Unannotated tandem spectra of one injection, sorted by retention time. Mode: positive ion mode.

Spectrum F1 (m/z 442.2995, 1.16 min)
Peak m/z,I(rel)
105.030,6.6
133.064,10.5
147.084,14.2
172.108,7.4
173.138,7.9
183.151,5.8
185.166,6.3
203.111,5.8
205.106,6.6
211.147,13.4
213.096,12.6
214.097,17.6
230.118,100.0
231.112,11.8
235.124,8.2
244.137,12.9
270.158,5.0
382.141,6.8
440.178,9.5

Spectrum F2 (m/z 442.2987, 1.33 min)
Peak m/z,I(rel)
128.111,5.0
141.116,6.1
147.076,4.7
159.101,5.2
185.162,6.8
213.090,32.1
230.116,100.0
244.136,10.6
245.149,7.3
340.102,4.5
369.158,6.1

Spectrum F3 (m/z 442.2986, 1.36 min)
Peak m/z,I(rel)
69.069,8.4
70.063,5.0
86.099,14.4
133.074,8.4
147.084,9.7
165.107,8.7
185.171,13.9
212.105,9.2
213.093,25.3
230.116,100.0
231.123,19.4
232.133,6.7
233.066,6.7
244.133,13.4
245.139,7.9
291.084,12.9
327.190,5.2
329.205,4.5

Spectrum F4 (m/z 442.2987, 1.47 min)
Peak m/z,I(rel)
70.070,11.4
86.099,4.9
130.074,5.5
133.066,6.8
147.076,18.6
173.138,8.2
185.171,14.2
186.170,4.9
197.126,5.5
200.142,4.4
212.102,4.6
213.097,10.6
214.095,5.1
227.100,4.9
230.119,100.0
232.128,5.3
233.082,8.7
244.144,11.0
258.121,7.4
283.059,5.5
303.825,9.9

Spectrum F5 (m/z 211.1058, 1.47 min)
Peak m/z,I(rel)
138.141,6.5
141.078,9.4
150.060,7.7
154.060,7.7
167.070,10.0
168.074,100.0
168.151,7.4
169.074,30.7
183.095,62.6
184.087,5.8
194.119,10.0
196.070,34.8
197.073,23.6

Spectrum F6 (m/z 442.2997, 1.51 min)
Peak m/z,I(rel)
70.070,5.9
86.102,5.4
98.066,6.3
144.061,4.1
147.084,4.8
153.942,4.6
169.069,4.1
169.144,4.4
185.097,7.0
185.166,14.4
186.082,8.5
201.126,6.5
211.156,4.4
213.095,21.3
230.118,100.0
231.114,16.9
233.075,14.1
244.129,9.3
257.180,4.3
263.070,4.6
380.150,5.2

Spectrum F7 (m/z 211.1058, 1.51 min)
Peak m/z,I(rel)
83.068,6.8
112.075,9.6
115.057,8.5
126.952,7.6
138.126,10.5
156.084,7.9
168.072,100.0
169.079,17.3
171.139,6.8
181.088,5.9
182.091,6.2
183.096,35.1
184.101,20.7
196.065,57.2
197.067,19.5

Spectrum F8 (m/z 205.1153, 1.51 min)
Peak m/z,I(rel)
91.053,6.3
110.073,5.5
115.059,28.6
116.071,9.0
117.064,16.9
118.067,30.5
119.064,9.0
131.072,9.8
132.081,16.3
142.064,12.0
143.076,51.0
144.087,24.8
146.064,100.0
170.062,15.0
188.076,7.9

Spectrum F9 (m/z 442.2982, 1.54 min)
Peak m/z,I(rel)
70.069,13.0
86.103,14.0
133.057,4.4
147.076,7.9
169.136,4.4
185.166,9.1
213.093,25.4
227.075,4.5
230.118,100.0
231.121,5.6
233.075,13.8
244.135,15.5
287.701,4.5
300.059,4.9
397.203,4.6

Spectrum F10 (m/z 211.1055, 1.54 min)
Peak m/z,I(rel)
109.106,6.2
117.062,7.0
154.076,6.4
168.070,100.0
169.072,17.2
181.078,8.6
182.089,10.8
183.097,38.8
184.102,16.6
192.073,5.8
196.068,35.6
197.072,28.8

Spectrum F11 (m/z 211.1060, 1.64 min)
Peak m/z,I(rel)
168.072,100.0
169.076,23.5
181.085,6.6
182.091,10.2
183.097,61.1
184.096,8.6
193.079,4.4
196.069,74.2
197.074,9.9

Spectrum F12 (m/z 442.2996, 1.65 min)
Peak m/z,I(rel)
70.072,5.0
86.099,13.8
147.080,7.1
169.133,8.1
173.135,5.4
185.175,16.2
213.090,32.9
227.106,7.0
230.118,100.0
231.120,14.9
233.072,18.2
244.134,29.1
356.265,4.2

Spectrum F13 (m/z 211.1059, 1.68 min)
Peak m/z,I(rel)
83.062,6.3
118.057,6.7
139.057,7.6
143.076,5.1
153.069,7.2
165.074,4.3
166.066,6.8
168.072,99.2
169.076,16.4
170.074,5.5
182.091,7.0
183.098,39.3
184.097,15.1
193.082,10.2
196.066,100.0
197.075,10.0

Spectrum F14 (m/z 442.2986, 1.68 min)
Peak m/z,I(rel)
70.071,11.8
84.047,5.4
103.067,5.1
115.091,4.6
130.053,5.4
147.081,18.2
169.136,4.4
171.081,5.8
173.133,14.0
184.162,4.8
185.097,7.7
185.172,12.6
198.131,6.0
213.092,25.9
216.094,5.1
227.114,9.1
230.115,74.7
231.118,14.6
244.134,100.0
245.122,6.3
328.217,5.1
370.187,6.9

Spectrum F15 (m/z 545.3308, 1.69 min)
Peak m/z,I(rel)
74.066,8.3
171.124,7.3
188.075,7.5
195.078,19.4
199.111,17.1
200.107,10.6
213.092,23.6
215.142,38.9
230.117,100.0
241.084,11.1
262.131,8.0
296.130,9.3
298.181,12.4
307.134,9.3
316.188,22.8
317.191,7.5
331.168,22.0
332.152,9.3
346.136,8.3
348.107,7.5
365.224,12.4
385.463,10.4

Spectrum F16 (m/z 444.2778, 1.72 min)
Peak m/z,I(rel)
70.067,4.9
85.032,4.1
86.100,15.1
130.054,13.4
147.081,22.4
169.139,6.2
173.131,27.6
185.094,8.0
185.170,4.8
197.143,4.5
201.136,6.0
213.116,6.0
227.104,23.5
230.118,36.5
231.117,4.6
244.133,100.0
245.131,10.2
247.050,4.2
247.148,8.1
300.104,4.1
417.490,4.8

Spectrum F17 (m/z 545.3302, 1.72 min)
Peak m/z,I(rel)
119.089,10.0
153.105,9.4
155.083,6.6
171.115,8.4
186.092,7.3
195.081,9.3
199.120,9.8
202.121,10.1
212.111,6.6
213.093,15.5
215.144,88.6
216.148,12.6
218.086,6.2
230.117,100.0
231.118,8.5
287.136,7.5
306.152,7.1
314.140,9.6
316.192,17.1
331.168,38.1
348.192,6.2
527.292,6.8

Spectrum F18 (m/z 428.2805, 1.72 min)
Peak m/z,I(rel)
70.071,6.8
86.102,5.3
126.092,4.8
130.057,13.6
147.082,37.1
148.083,6.1
157.103,5.8
193.100,5.0
199.107,4.3
201.120,5.5
209.096,4.5
210.111,4.8
217.117,5.1
223.103,4.5
227.117,10.3
229.143,4.3
244.135,100.0
245.143,7.1
280.129,6.1
314.179,10.9

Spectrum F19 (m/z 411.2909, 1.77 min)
Peak m/z,I(rel)
72.083,20.1
101.070,9.0
130.057,13.9
139.147,6.5
143.122,18.2
147.081,20.4
170.057,6.5
171.151,8.2
185.097,7.1
197.133,7.1
199.098,9.2
213.125,100.0
214.131,8.7
215.853,9.2
227.108,13.3
244.135,87.2
245.116,10.3
312.168,9.8
336.152,6.8
343.118,14.1
355.207,6.5
400.219,10.1

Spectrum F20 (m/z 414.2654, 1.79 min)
Peak m/z,I(rel)
70.071,5.8
86.099,7.4
130.052,10.7
143.122,10.1
147.082,52.8
198.124,4.0
213.130,19.3
214.128,9.6
227.108,12.5
244.133,100.0
245.134,13.5

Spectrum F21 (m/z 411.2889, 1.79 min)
Peak m/z,I(rel)
70.070,8.4
84.050,5.0
86.099,5.5
115.091,5.5
116.078,4.0
131.064,5.0
143.119,4.4
147.084,40.9
171.147,7.0
188.110,4.0
197.139,6.1
203.121,6.9
213.129,76.8
214.136,11.4
215.168,4.6
219.094,5.3
227.105,26.3
228.110,6.9
244.135,100.0
245.187,5.0
321.142,6.9
335.078,5.0

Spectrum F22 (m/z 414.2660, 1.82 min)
Peak m/z,I(rel)
70.071,10.3
84.047,4.7
86.097,11.0
101.070,5.0
116.076,4.5
130.058,5.6
136.089,4.2
143.124,15.8
147.081,22.6
171.153,4.2
181.087,5.2
198.122,4.5
213.128,56.3
214.130,9.0
215.130,6.8
223.122,5.3
227.103,15.2
228.116,4.1
240.096,4.5
244.133,100.0
245.132,10.4

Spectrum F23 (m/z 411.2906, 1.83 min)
Peak m/z,I(rel)
70.068,5.5
98.068,4.5
104.053,5.7
116.075,7.7
120.089,6.1
130.053,5.9
136.066,5.4
147.082,17.7
168.077,4.7
169.110,5.2
170.049,5.0
171.151,17.1
176.138,6.6
188.081,5.4
198.119,4.9
213.126,100.0
214.132,30.9
227.110,7.4
231.066,4.9
244.133,33.1
294.017,4.9
344.171,5.0

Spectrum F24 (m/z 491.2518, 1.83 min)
Peak m/z,I(rel)
120.089,11.4
147.085,5.7
153.105,5.9
164.052,6.0
171.083,16.7
181.068,12.3
182.048,70.4
183.158,6.0
203.110,7.8
215.138,8.9
217.134,18.9
221.061,8.1
227.079,5.7
229.159,100.0
230.160,12.0
244.131,33.4
245.133,11.7
246.045,7.4
247.057,8.7
341.193,26.6
342.183,17.1
457.409,5.7

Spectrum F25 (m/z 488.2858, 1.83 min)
Peak m/z,I(rel)
102.060,16.9
120.089,33.9
129.109,11.4
138.059,15.6
157.070,13.0
181.101,18.2
182.052,44.3
195.080,12.4
217.136,45.6
225.112,11.1
226.126,13.4
229.160,100.0
230.160,15.6
243.148,18.6
244.131,88.9
245.135,31.6
251.114,12.4
262.135,11.7
298.102,12.1
341.190,48.2
342.183,25.7
426.052,15.0

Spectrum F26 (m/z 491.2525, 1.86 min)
Peak m/z,I(rel)
70.074,20.8
120.086,12.4
139.057,10.8
147.079,24.9
156.085,10.5
171.080,37.6
181.061,13.5
182.049,75.1
183.151,27.0
188.075,10.3
199.071,21.9
217.140,33.8
229.158,100.0
244.133,56.7
245.121,19.5
246.047,14.1
263.077,12.2
341.183,62.5
342.181,16.5
373.161,13.2
429.269,11.4
456.441,12.7

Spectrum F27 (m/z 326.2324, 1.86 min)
Peak m/z,I(rel)
84.041,7.6
84.088,16.3
86.099,7.8
91.053,7.8
94.070,6.7
116.075,6.7
129.123,6.7
146.034,14.1
164.084,8.3
171.023,7.4
172.054,8.3
183.153,10.0
202.104,6.9
209.105,6.9
213.127,100.0
214.129,28.1
215.137,8.3
226.045,6.9
227.110,7.1
237.053,9.6
244.033,6.0
255.068,6.2

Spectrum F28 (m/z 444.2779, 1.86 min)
Peak m/z,I(rel)
70.068,8.2
86.096,7.4
100.859,7.9
128.111,9.2
130.052,10.2
131.054,7.4
142.087,9.9
147.080,36.5
148.068,8.4
173.135,49.2
186.122,7.7
198.128,13.0
199.116,11.5
209.064,9.4
211.147,16.3
213.095,13.0
215.144,11.0
227.103,19.9
230.121,18.6
231.109,14.8
244.134,100.0
245.126,12.8

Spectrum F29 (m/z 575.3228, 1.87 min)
Peak m/z,I(rel)
120.086,25.2
130.052,16.8
173.130,10.7
195.116,13.6
199.102,10.4
201.100,10.4
203.130,10.7
216.110,14.2
217.137,46.9
226.119,15.9
234.116,18.8
243.147,11.3
244.130,11.9
245.136,21.4
246.134,13.3
315.117,10.1
323.179,23.8
331.167,49.3
343.142,10.7
360.150,15.9
395.224,15.4
428.218,100.0

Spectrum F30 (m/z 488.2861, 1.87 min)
Peak m/z,I(rel)
98.062,10.4
110.073,9.4
120.078,10.1
136.065,8.9
147.088,13.3
171.088,17.4
176.044,12.3
182.048,28.0
185.097,12.3
187.822,12.3
204.130,8.2
215.140,13.8
217.137,22.2
218.139,9.2
229.158,100.0
230.159,19.8
243.137,8.2
244.131,65.7
245.131,32.1
247.139,8.5
326.131,10.6
341.184,42.0

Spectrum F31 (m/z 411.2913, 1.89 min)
Peak m/z,I(rel)
70.069,5.0
116.075,12.7
171.153,15.8
213.129,100.0
214.131,8.9

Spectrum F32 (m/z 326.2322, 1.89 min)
Peak m/z,I(rel)
70.071,5.6
86.099,6.3
107.065,5.6
120.047,5.2
137.005,5.4
146.029,11.5
172.050,8.7
183.151,6.1
185.169,9.5
190.030,27.8
200.125,7.2
211.147,8.2
213.126,100.0
214.138,20.4
215.147,12.4
222.133,5.9
228.095,6.1
234.060,5.4
253.138,7.8
255.155,6.5
302.105,6.7
314.144,6.5

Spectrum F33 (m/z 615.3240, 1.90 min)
Peak m/z,I(rel)
129.106,7.0
150.061,6.4
181.106,10.9
195.118,4.6
209.095,11.3
213.127,4.3
222.128,6.8
240.140,11.7
247.116,100.0
248.118,6.8
249.114,9.8
286.144,5.9
340.129,5.0
351.168,20.1
369.177,21.5
466.223,5.5
597.271,4.3

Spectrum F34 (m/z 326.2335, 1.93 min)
Peak m/z,I(rel)
60.904,4.2
70.069,8.4
86.101,14.2
116.076,12.7
142.083,4.0
172.044,7.8
183.154,9.5
185.162,4.2
190.036,8.1
211.159,6.0
213.127,100.0
214.132,9.4
229.153,11.2
285.198,4.2
299.099,4.4

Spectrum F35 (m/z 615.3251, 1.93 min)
Peak m/z,I(rel)
115.091,7.5
129.103,12.7
150.064,15.6
180.110,8.9
195.077,8.5
209.101,7.5
223.072,7.3
229.148,9.5
240.137,12.5
244.141,10.0
247.116,100.0
248.113,19.9
257.133,11.0
258.113,12.9
286.141,9.5
320.161,7.7
324.174,7.7
351.172,21.8
368.161,11.0
369.178,13.9
484.239,7.5
596.301,8.3

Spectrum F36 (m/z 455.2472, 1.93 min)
Peak m/z,I(rel)
84.047,10.5
86.099,11.2
100.086,4.4
154.076,4.6
166.091,5.3
167.087,8.0
169.137,8.9
181.095,6.7
182.066,4.4
197.130,5.1
209.096,4.4
215.144,100.0
216.140,15.4
227.101,7.4
241.088,4.6
242.085,7.1
245.114,5.6
274.144,4.8
291.063,5.6
292.118,5.6
307.190,5.4
360.187,6.1

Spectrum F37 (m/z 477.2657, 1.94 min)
Peak m/z,I(rel)
86.099,13.2
150.062,10.6
151.067,19.1
154.053,10.0
157.104,9.6
167.084,15.1
168.070,28.5
169.067,9.6
205.069,11.4
214.056,12.0
217.126,9.6
229.162,100.0
230.163,16.9
235.075,7.9
237.130,9.4
238.124,14.5
249.098,14.9
263.065,9.0
344.691,8.6
346.148,7.1
378.132,28.9
379.151,11.8

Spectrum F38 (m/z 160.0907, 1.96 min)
Peak m/z,I(rel)
77.047,22.4
89.051,52.9
95.056,38.8
96.059,31.8
117.058,43.5
118.059,82.4
120.054,25.9
129.051,27.1
130.068,100.0
132.084,29.4
133.057,23.5
140.058,30.6
142.072,65.9
144.047,95.3

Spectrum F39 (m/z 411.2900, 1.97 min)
Peak m/z,I(rel)
70.065,10.8
84.077,4.4
102.053,5.2
116.077,11.9
156.085,4.6
170.066,4.9
171.158,4.6
172.151,6.4
180.110,5.9
183.117,4.1
213.127,100.0
214.131,5.2
217.080,6.7
225.126,6.5
279.159,5.1
298.185,4.6
306.119,4.9
337.170,4.4

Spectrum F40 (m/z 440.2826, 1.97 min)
Peak m/z,I(rel)
116.076,9.4
157.089,8.0
181.110,11.6
183.153,10.7
184.110,19.4
187.106,8.2
195.081,20.7
196.066,31.4
211.146,23.8
212.109,100.0
213.094,25.2
229.164,28.1
230.117,35.6
278.063,8.0
280.172,10.0
283.125,8.7
291.052,8.7
307.190,10.9
309.148,11.1
323.179,8.0
326.216,13.4
327.173,24.7

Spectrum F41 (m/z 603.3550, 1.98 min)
Peak m/z,I(rel)
116.074,4.1
147.075,10.4
148.083,4.6
169.136,7.1
170.141,4.9
187.132,4.4
197.134,15.4
203.105,4.5
227.108,8.1
233.129,8.3
244.134,100.0
245.132,6.9
342.194,4.4
360.186,5.1
407.195,5.8

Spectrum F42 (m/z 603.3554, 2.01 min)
Peak m/z,I(rel)
136.078,8.6
147.081,7.0
169.136,8.4
197.134,14.8
229.157,4.5
233.134,7.8
244.135,100.0
245.133,11.3
261.129,5.1
407.200,5.7
504.245,5.3

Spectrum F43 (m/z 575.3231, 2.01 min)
Peak m/z,I(rel)
115.085,13.9
120.087,31.1
177.112,13.6
198.126,12.6
216.099,17.5
217.138,79.3
226.126,23.3
230.121,19.1
244.134,15.5
245.130,47.6
246.135,13.3
268.130,14.2
288.101,19.1
323.170,14.2
331.167,74.4
332.148,13.6
341.181,16.8
343.213,17.5
373.174,17.8
383.202,12.9
428.219,100.0
429.220,13.9

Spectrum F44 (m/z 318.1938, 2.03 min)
Peak m/z,I(rel)
70.069,15.7
84.084,22.4
120.086,23.4
125.075,15.1
129.106,7.0
130.077,8.4
147.117,18.3
153.103,29.2
159.090,9.4
181.101,11.6
203.130,6.7
215.127,7.4
217.140,12.4
225.107,6.4
227.126,31.2
244.165,32.0
245.128,10.5
255.028,6.2
255.118,18.0
283.136,10.8
300.175,100.0
301.178,26.9

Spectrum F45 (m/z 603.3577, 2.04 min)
Peak m/z,I(rel)
136.083,8.1
147.081,9.0
169.137,12.8
197.132,17.7
233.130,6.6
244.135,100.0
245.134,7.5
261.129,6.0
360.197,6.7
407.200,8.1
504.246,4.2

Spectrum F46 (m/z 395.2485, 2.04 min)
Peak m/z,I(rel)
70.068,28.3
86.100,21.7
110.075,74.8
120.088,12.1
155.095,53.3
195.116,11.7
199.107,16.0
217.123,32.2
219.113,10.0
221.113,11.4
231.095,10.0
235.125,16.7
239.144,10.2
245.123,10.5
249.105,45.7
266.130,100.0
267.131,14.5
300.160,17.6
314.172,15.2
328.145,11.7
339.208,16.0
345.163,11.7

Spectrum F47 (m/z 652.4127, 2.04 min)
Peak m/z,I(rel)
208.112,12.8
209.103,4.4
211.148,8.6
217.121,32.1
226.123,4.3
276.178,4.8
296.163,4.6
314.176,100.0
315.178,18.2
316.178,4.6
321.197,8.3
322.184,11.9
323.187,4.8
339.205,25.0
391.233,4.1
427.257,4.2
634.361,14.4

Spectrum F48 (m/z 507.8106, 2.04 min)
Peak m/z,I(rel)
155.092,10.0
191.090,14.2
208.113,14.6
217.122,100.0
246.131,13.1
247.139,11.4
266.125,29.5
276.188,11.2
295.155,10.6
300.156,12.1
314.172,57.2
327.159,11.6
328.693,10.8
346.157,14.6
351.206,14.8
363.180,40.2
364.174,10.4
446.227,18.8
456.196,10.0
474.212,30.1
475.216,18.6
491.237,12.7

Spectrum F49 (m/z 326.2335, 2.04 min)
Peak m/z,I(rel)
70.070,13.9
72.085,14.9
86.096,9.5
116.071,22.6
146.031,15.4
165.107,9.0
181.109,10.9
183.151,100.0
191.081,9.0
206.102,9.7
207.102,21.9
208.114,47.3
209.101,32.8
211.146,32.3
213.127,43.5
215.143,16.4
217.122,11.9
229.158,57.7
276.176,22.4
277.177,9.5
321.189,16.9
322.182,21.4

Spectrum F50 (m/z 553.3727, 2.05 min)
Peak m/z,I(rel)
130.057,4.2
147.082,5.9
183.150,18.0
197.133,8.0
211.148,48.8
212.106,13.4
213.094,4.2
227.115,12.4
228.115,4.4
229.156,10.2
244.134,100.0
245.136,14.9
263.149,4.1
282.139,4.3
282.224,4.9
292.202,4.9
318.175,4.9
327.174,8.2
343.197,4.9
392.264,5.0
407.258,5.5
492.904,4.6

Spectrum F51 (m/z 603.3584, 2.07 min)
Peak m/z,I(rel)
136.080,6.5
147.080,12.0
169.139,8.6
197.133,21.2
227.109,7.5
233.131,9.2
244.134,100.0
245.135,7.9
261.126,4.2
360.196,5.3
407.196,5.4

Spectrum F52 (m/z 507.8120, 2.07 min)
Peak m/z,I(rel)
110.075,28.9
155.098,19.7
181.105,17.1
191.084,13.7
208.115,24.4
209.097,19.3
217.122,93.4
226.116,13.0
235.121,24.4
266.126,32.9
300.144,15.6
314.177,100.0
327.158,18.3
328.184,23.5
345.173,23.7
346.158,29.3
363.184,45.8
448.274,13.6
473.227,31.2
474.211,44.8
475.209,15.3
491.239,17.3

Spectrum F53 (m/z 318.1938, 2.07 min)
Peak m/z,I(rel)
84.082,14.0
102.094,14.5
120.087,8.9
125.078,37.2
130.067,21.6
135.097,12.6
153.103,14.0
173.097,13.5
176.078,8.7
180.992,10.1
181.097,28.7
205.124,8.3
210.046,10.1
222.085,10.1
226.152,10.1
227.122,27.5
239.089,11.5
244.174,19.3
255.117,15.8
283.135,11.7
300.174,100.0
301.174,22.3

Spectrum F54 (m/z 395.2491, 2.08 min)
Peak m/z,I(rel)
70.070,23.6
83.062,21.8
110.076,88.9
131.086,10.9
155.096,77.7
156.100,11.6
181.098,8.4
207.122,10.2
208.111,20.5
217.121,29.8
221.112,9.1
222.114,9.1
249.109,46.4
266.130,100.0
267.132,10.0
314.175,19.8
322.182,17.0
328.138,20.5
339.206,11.4
345.158,15.0
363.178,33.4
374.159,8.9

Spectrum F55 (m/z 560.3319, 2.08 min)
Peak m/z,I(rel)
185.096,4.5
203.106,26.7
217.122,100.0
218.130,6.9
231.102,56.7
245.121,6.1

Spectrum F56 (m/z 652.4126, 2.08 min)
Peak m/z,I(rel)
70.068,6.0
86.099,4.3
180.113,5.8
195.116,4.1
208.113,14.8
209.102,7.4
211.147,4.1
217.122,29.8
218.122,12.5
226.121,6.8
244.132,4.6
276.171,4.3
296.167,4.6
314.174,100.0
315.178,14.5
321.197,7.4
322.186,7.4
339.203,16.3
350.251,4.4
427.253,5.7
634.360,12.0

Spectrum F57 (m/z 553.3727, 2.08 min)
Peak m/z,I(rel)
147.082,10.3
183.153,10.1
201.124,6.3
211.149,25.4
212.111,22.2
229.160,5.3
244.134,100.0
245.134,10.9
310.147,4.7
327.168,5.4

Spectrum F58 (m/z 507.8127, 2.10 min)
Peak m/z,I(rel)
70.067,11.2
110.076,10.0
155.095,10.7
181.103,12.6
191.086,14.1
195.122,8.9
208.113,13.6
213.132,14.2
217.123,100.0
235.122,8.6
246.127,10.6
266.130,36.2
267.133,8.8
272.145,8.5
314.175,37.2
345.174,21.6
346.165,9.1
363.187,32.2
446.220,9.4
474.214,28.9
476.265,11.5
491.236,10.2

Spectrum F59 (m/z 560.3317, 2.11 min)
Peak m/z,I(rel)
84.047,6.5
86.099,10.4
101.077,7.3
142.087,5.7
157.058,5.7
168.070,13.9
169.087,8.3
173.130,5.1
203.108,49.0
204.105,5.4
215.140,9.4
217.122,100.0
218.130,14.2
229.170,8.3
231.103,80.7
232.104,9.1
245.115,27.1
256.118,6.2
263.133,10.4
284.187,5.4
326.185,5.4
385.201,6.5

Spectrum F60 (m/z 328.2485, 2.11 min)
Peak m/z,I(rel)
70.071,24.1
72.083,6.5
74.066,5.6
86.101,16.0
95.074,5.2
116.076,17.6
130.052,5.6
163.025,5.2
173.139,5.9
177.042,6.1
177.145,6.3
183.150,11.9
190.042,10.8
191.094,9.7
201.181,5.4
208.109,21.8
215.141,52.5
216.150,10.3
229.159,100.0
230.158,8.3
276.178,6.3
296.163,6.8

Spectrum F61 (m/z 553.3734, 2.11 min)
Peak m/z,I(rel)
147.081,12.0
169.140,4.4
183.154,6.8
211.149,23.7
227.109,5.9
229.159,5.9
244.134,100.0
245.132,5.7

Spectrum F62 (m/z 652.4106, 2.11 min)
Peak m/z,I(rel)
86.099,5.7
110.077,6.6
199.105,6.2
208.114,16.8
209.100,6.3
211.142,6.0
217.121,35.8
226.124,5.6
244.135,8.3
251.043,5.6
276.174,14.8
314.176,100.0
315.168,10.7
321.198,8.5
322.181,23.1
339.208,23.9
340.216,6.2
391.249,5.9
427.257,12.3
475.803,6.8
568.708,6.0
634.359,13.1

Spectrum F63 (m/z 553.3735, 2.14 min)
Peak m/z,I(rel)
147.081,10.9
183.156,6.9
211.150,23.3
244.134,100.0
245.137,10.5
310.218,4.5

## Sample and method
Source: Pseudomonas aeruginosa
Acquired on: microTOF LC
Sample: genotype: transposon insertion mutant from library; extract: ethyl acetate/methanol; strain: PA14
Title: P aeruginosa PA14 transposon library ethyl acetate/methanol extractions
